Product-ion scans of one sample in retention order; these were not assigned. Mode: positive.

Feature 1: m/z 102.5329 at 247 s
56.9655 / 100
70.0130 / 10
79.0183 / 40
88.0235 / 21

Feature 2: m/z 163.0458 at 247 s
80.9455 / 12
84.9601 / 6
116.9663 / 22
122.0193 / 8
138.0340 / 7
139.9819 / 38
140.0297 / 100
163.0457 / 52

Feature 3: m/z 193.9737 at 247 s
58.0658 / 28
107.0492 / 18
135.0439 / 100

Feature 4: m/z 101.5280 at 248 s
56.9654 / 100
70.0131 / 16
79.0183 / 51
88.0235 / 17

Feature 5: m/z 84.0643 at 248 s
56.0502 / 100

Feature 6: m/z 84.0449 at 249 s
56.0502 / 19
84.0448 / 100

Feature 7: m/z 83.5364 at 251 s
54.2916 / 16
54.9540 / 18
56.0501 / 100
72.4198 / 24

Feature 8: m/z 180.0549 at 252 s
54.0346 / 7
56.9655 / 100
97.9916 / 29
116.0020 / 16
174.9848 / 17

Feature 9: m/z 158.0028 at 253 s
56.9654 / 7
78.9975 / 22
97.0079 / 62
106.9921 / 56
120.0237 / 6
125.0025 / 100
130.0078 / 13
148.0183 / 10

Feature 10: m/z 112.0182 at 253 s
56.9654 / 57
61.0403 / 11
68.0080 / 43
70.9423 / 8
77.0133 / 84
86.0184 / 34
88.0234 / 6
89.0023 / 100
89.1219 / 5
98.0074 / 60

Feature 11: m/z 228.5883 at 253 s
56.9655 / 32
71.0519 / 7
107.0494 / 14
112.9911 / 7
131.0016 / 12
135.0803 / 41
152.0487 / 7
161.0538 / 8
165.0565 / 12
171.0565 / 29
174.0615 / 7
180.0617 / 42
184.0644 / 14
189.0671 / 9
193.0696 / 11
199.0698 / 11
208.0747 / 100
217.0802 / 15
225.0432 / 8

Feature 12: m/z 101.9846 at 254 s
56.9655 / 100
70.0131 / 16
79.0183 / 49
88.0235 / 26

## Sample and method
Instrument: Q Exactive Plus
Preparation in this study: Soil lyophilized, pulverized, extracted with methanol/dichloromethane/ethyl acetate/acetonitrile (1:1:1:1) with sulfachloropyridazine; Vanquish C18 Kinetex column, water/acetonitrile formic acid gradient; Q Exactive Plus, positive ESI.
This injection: method: C18 reverse phase, positive mode, Q Exactive Plus; material: backyard soil; setting: city: Norman; state: OK; extract: methanol/dichloromethane/ethyl acetate/acetonitrile 1:1:1:1
Dataset: Universtiy of Oklahoma USA soils 2019
